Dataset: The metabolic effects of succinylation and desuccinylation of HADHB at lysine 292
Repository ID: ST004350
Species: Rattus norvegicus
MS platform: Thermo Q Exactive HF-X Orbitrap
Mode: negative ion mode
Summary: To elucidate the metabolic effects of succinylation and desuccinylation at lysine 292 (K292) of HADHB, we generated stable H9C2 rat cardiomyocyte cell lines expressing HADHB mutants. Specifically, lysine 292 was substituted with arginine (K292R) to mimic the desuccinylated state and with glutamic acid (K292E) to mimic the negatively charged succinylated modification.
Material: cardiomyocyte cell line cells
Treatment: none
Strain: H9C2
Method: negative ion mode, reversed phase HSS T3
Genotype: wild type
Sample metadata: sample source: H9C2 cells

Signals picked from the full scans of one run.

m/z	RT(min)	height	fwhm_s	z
412.7859	1.11	1.5e6	8	-
310.8638	1.11	1.3e6	6	-
232.9014	1.11	1.1e6	8	-
80.9737	1.11	1.1e6	5	-
456.8438	1.12	6.7e6	4	-
273.0379	1.12	5.8e6	6	-
434.8638	1.12	4.4e6	5	-
576.8026	1.12	3.7e6	5	-
136.8908	1.12	2.8e6	5	-
252.9042	1.12	2.3e6	18	-
474.7846	1.12	1.6e6	10	-
249.0392	1.14	6.5e6	4	-
187.0388	1.14	6.0e6	6	-
185.0213	1.14	4.7e6	12	-
229.0111	1.14	3.9e6	5	-
246.0206	1.14	3.8e6	3	-
166.0171	1.14	3.0e6	3	-
184.0194	1.14	2.9e6	6	-
126.9970	1.14	2.7e6	8	-
252.4899	1.14	2.7e6	6	-
412.8804	1.14	2.2e6	6	-
192.0322	1.14	2.0e6	6	-
110.9746	1.14	1.8e6	8	-
80.9620	1.14	1.5e6	10	-
146.0267	1.15	6.6e6	4	-
98.9547	1.15	6.5e6	4	-
111.0074	1.15	5.9e6	4	-
114.0264	1.15	5.3e6	4	-
362.0502	1.15	5.1e6	4	-
466.0150	1.15	5.1e6	4	-
184.9851	1.15	5.1e6	7	-
122.0236	1.15	5.0e6	4	-
218.0390	1.15	4.5e6	3	-
114.9319	1.15	3.9e6	4	-
338.9870	1.15	3.8e6	6	-
216.9183	1.15	3.5e6	8	-
76.5181	1.15	3.1e6	4	-
154.9175	1.15	3.0e6	6	-
174.0397	1.15	2.4e6	7	-
386.0336	1.15	2.0e6	10	-
